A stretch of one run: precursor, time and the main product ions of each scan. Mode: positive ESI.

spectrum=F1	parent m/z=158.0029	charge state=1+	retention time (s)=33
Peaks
[78.997,177]
[97.008,477]
[98.097,24]
[106.992,849]
[125.003,1000]
[158.003,32]

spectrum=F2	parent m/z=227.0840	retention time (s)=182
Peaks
[83.086,40]
[100.112,1000]
[209.165,328]

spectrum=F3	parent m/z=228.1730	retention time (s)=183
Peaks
[83.086,41]
[84.089,34]
[100.112,1000]
[101.115,922]
[210.168,645]

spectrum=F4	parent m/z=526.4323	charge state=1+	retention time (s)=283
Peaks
[100.112,113]
[182.154,30]
[209.165,170]
[210.149,141]
[226.192,63]
[326.280,27]
[336.228,61]
[435.333,259]
[453.344,1000]

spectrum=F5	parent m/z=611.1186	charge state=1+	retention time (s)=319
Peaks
[98.984,34]
[125.000,1000]
[151.016,189]
[153.031,667]
[181.063,889]
[277.024,20]
[303.088,22]
[305.055,37]

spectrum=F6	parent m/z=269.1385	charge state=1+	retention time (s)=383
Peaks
[81.070,70]
[83.086,214]
[93.070,61]
[95.085,86]
[99.044,95]
[107.085,228]
[109.065,101]
[109.101,56]
[111.080,55]
[119.086,68]
[121.101,106]
[123.080,126]
[127.075,54]
[127.112,72]
[133.101,63]
[135.080,74]
[139.076,54]
[149.096,80]
[151.039,60]
[151.112,75]
[153.091,98]
[167.071,151]
[169.123,59]
[175.112,68]
[177.091,66]
[177.127,51]
[191.107,60]
[191.143,69]
[205.122,88]
[215.144,55]
[223.133,144]
[233.116,69]
[233.154,91]
[251.128,296]
[251.165,147]
[269.137,1000]

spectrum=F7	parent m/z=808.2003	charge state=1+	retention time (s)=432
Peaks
[98.984,32]
[125.000,750]
[151.016,267]
[153.031,528]
[181.063,1000]
[305.055,35]
[333.087,28]

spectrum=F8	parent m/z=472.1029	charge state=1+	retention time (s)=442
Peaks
[89.060,30]
[98.984,70]
[99.044,29]
[101.060,20]
[125.000,1000]
[133.102,21]
[151.016,194]
[153.031,496]
[153.091,22]
[181.063,344]

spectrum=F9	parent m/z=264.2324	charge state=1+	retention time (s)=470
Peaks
[107.073,55]
[219.175,1000]
[246.222,44]
[264.235,515]

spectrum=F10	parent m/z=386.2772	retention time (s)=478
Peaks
[109.065,21]
[119.049,242]
[120.053,313]
[121.055,137]
[122.057,51]
[192.139,451]
[193.142,1000]
[194.145,989]
[195.147,387]

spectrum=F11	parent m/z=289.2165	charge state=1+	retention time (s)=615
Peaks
[85.065,1000]
[95.086,143]
[105.070,66]
[107.086,80]
[109.101,141]
[113.060,95]
[119.086,90]
[121.101,84]
[133.102,71]
[145.102,121]
[147.117,64]
[157.102,85]
[159.117,100]
[161.096,64]
[171.117,63]
[173.133,99]
[175.058,63]
[183.117,63]
[187.112,86]
[187.149,66]
[189.091,98]
[197.133,92]
[201.127,72]
[201.164,69]
[211.148,85]
[213.165,61]
[215.144,197]
[229.160,95]
[229.195,90]
[231.175,87]
[243.211,97]
[253.196,114]
[259.207,114]
[271.170,261]
[271.206,405]
[289.213,548]

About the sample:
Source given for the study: environmental samples
Instrument: Q Exactive
Study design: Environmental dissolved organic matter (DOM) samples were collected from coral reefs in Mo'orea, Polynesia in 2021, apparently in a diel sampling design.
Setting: coral reef
Material: reef water dissolved organic matter
Data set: Moorea2021 Diel PearlJam Recharge
Keywords: Coral reefs, DOM
